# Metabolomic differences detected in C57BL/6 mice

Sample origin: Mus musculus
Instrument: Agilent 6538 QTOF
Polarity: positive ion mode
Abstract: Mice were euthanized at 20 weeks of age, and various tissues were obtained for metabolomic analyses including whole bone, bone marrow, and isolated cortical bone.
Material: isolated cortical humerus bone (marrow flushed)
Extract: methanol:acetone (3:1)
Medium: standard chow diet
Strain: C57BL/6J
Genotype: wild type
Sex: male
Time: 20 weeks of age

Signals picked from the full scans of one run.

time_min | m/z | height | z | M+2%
2.07 | 915.504 | 1.4e3 | - | -
2.10 | 422.939 | 5.1e3 | - | -
2.10 | 287.142 | 4.9e3 | - | -
2.10 | 154.038 | 4.3e3 | - | -
2.10 | 344.926 | 3.9e3 | - | -
2.10 | 477.971 | 3.5e3 | - | -
2.10 | 112.072 | 2.1e3 | - | -
2.10 | 754.915 | 2.0e3 | - | -
2.10 | 566.880 | 1.9e3 | - | -
2.10 | 559.913 | 1.5e3 | - | -
2.12 | 438.194 | 8.1e3 | - | -
2.12 | 362.924 | 4.1e3 | - | -
2.12 | 200.138 | 3.5e3 | - | -
2.12 | 545.962 | 3.2e3 | - | -
2.12 | 711.878 | 2.6e3 | - | -
2.12 | 626.908 | 2.5e3 | - | -
2.12 | 478.397 | 2.4e3 | - | -
2.12 | 883.585 | 2.3e3 | - | -
2.12 | 567.940 | 2.2e3 | - | -
2.12 | 635.926 | 2.1e3 | - | -
2.12 | 650.408 | 2.1e3 | - | -
2.12 | 992.573 | 2.0e3 | - | -
2.12 | 250.196 | 1.9e3 | - | -
2.12 | 891.878 | 1.7e3 | - | -
2.12 | 917.568 | 1.5e3 | - | -
2.12 | 323.139 | 1.3e3 | - | -
2.14 | 556.347 | 3.1e3 | 2 | -
2.14 | 575.908 | 2.8e3 | - | -
2.14 | 281.979 | 2.6e3 | - | -
2.14 | 499.956 | 2.4e3 | - | -
2.14 | 755.909 | 1.3e3 | - | -
2.16 | 523.262 | 6.3e3 | - | -
2.16 | 377.207 | 6.1e3 | - | -
2.16 | 643.403 | 3.1e3 | - | -
2.16 | 532.355 | 2.8e3 | - | -
2.16 | 335.159 | 2.7e3 | - | -
2.16 | 488.329 | 2.3e3 | - | -
2.16 | 779.866 | 2.2e3 | - | -
2.16 | 467.799 | 2.1e3 | - | -
2.16 | 915.835 | 1.6e3 | - | -
